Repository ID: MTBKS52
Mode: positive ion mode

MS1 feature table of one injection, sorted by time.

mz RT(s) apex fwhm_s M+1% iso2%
114.073 546 1.0e1 4 - -
126.969 547 8.1e0 6 - -
389.192 547 5.3e1 4 - -
419.236 548 7.4e1 7 - -
100.509 548 3.4e1 16 - -
182.987 548 2.0e1 4 - -
487.275 548 5.1e0 5 - -
792.384 549 3.0e0 2 - -
263.114 550 7.1e0 3 - -
184.994 551 2.0e1 3 - -
186.961 551 5.5e1 6 - -
258.896 551 1.5e1 3 - -
241.881 552 1.8e1 2 - -
488.112 552 4.1e0 3 - -
140.961 553 6.8e0 6 - -
113.020 553 1.0e1 7 - -
127.973 554 1.1e1 6 - -
102.087 554 8.1e0 4 - -
101.500 554 5.1e0 6 - -
103.967 555 3.0e0 5 - -
100.949 555 5.6e0 2 - -
139.027 556 9.1e0 4 - -
141.964 556 7.1e1 8 - -
538.193 556 4.1e0 5 - -
112.017 557 7.1e1 18 - -
241.889 557 2.7e1 9 - -
111.520 557 2.1e1 9 - -
176.988 557 6.1e0 4 - -
111.984 558 3.3e1 15 - -
101.507 558 5.1e0 4 - -
110.018 558 3.5e1 9 - -
113.021 558 8.1e0 4 - -
263.877 558 4.4e0 3 - -
258.267 558 4.1e0 4 - -
142.964 559 1.3e1 7 - -
171.166 559 3.0e0 5 - -
112.961 560 1.9e1 11 - -
418.228 560 1.7e1 5 - -
102.094 560 7.1e0 5 - -
480.746 560 2.0e0 4 - -
253.924 560 6.1e0 4 - -
204.979 561 4.1e0 4 - -
171.996 561 1.5e1 3 - -
155.992 562 1.0e1 5 - -
101.510 562 4.1e0 4 - -
141.958 563 6.3e1 4 - -
165.994 563 1.2e1 6 - -
147.973 563 1.1e1 3 - -
129.069 563 3.0e0 3 - -
187.962 563 8.1e0 5 - -
115.967 564 3.1e1 7 - -
145.946 564 9.1e0 4 - -
129.951 564 5.1e0 6 - -
111.522 565 1.9e1 9 - -
102.035 565 4.5e0 4 - -
295.901 565 3.0e0 4 - -
112.515 566 1.1e1 7 - -
102.505 566 4.1e0 4 - -
113.968 567 8.2e1 5 - -
115.963 567 2.1e1 4 - -
125.981 567 7.3e0 5 - -
115.018 567 4.1e0 3 - -
101.066 567 1.1e1 3 - -
185.991 568 6.1e0 6 - -
254.922 568 4.1e0 3 - -
178.996 568 4.1e0 3 - -
408.773 568 2.0e0 5 - -
449.283 568 1.3e1 5 - -
114.977 568 1.1e1 4 - -
128.955 570 7.2e1 25 - -
241.884 570 2.3e1 4 - -
114.971 570 1.5e1 5 - -
112.015 571 7.8e1 3 - -
169.981 571 2.7e1 4 - -
333.236 571 7.1e0 3 - -
304.880 571 5.1e0 5 - -
102.086 571 4.6e0 6 - -
186.967 571 5.8e1 5 - -
143.963 571 2.7e1 4 - -
467.295 572 9.1e0 5 - -
217.857 572 3.0e0 5 - -
154.999 573 2.5e1 4 - -
111.981 573 2.4e1 8 - -
143.964 573 2.5e1 10 - -
182.992 574 2.5e1 6 - -
140.997 574 1.6e1 9 - -
113.016 574 1.3e1 4 - -
112.018 574 6.7e1 3 - -
102.511 575 4.4e0 6 - -
111.987 576 2.9e1 5 - -
275.879 576 8.1e0 6 - -
101.504 576 5.1e0 8 - -
144.984 576 6.1e0 8 - -
141.966 577 6.8e1 5 - -
616.661 577 2.0e0 3 - -
111.520 577 3.0e1 4 - -
113.969 578 7.6e1 6 - -
113.965 578 8.0e1 9 - -
186.964 578 5.9e1 4 - -
184.983 578 2.0e1 4 - -
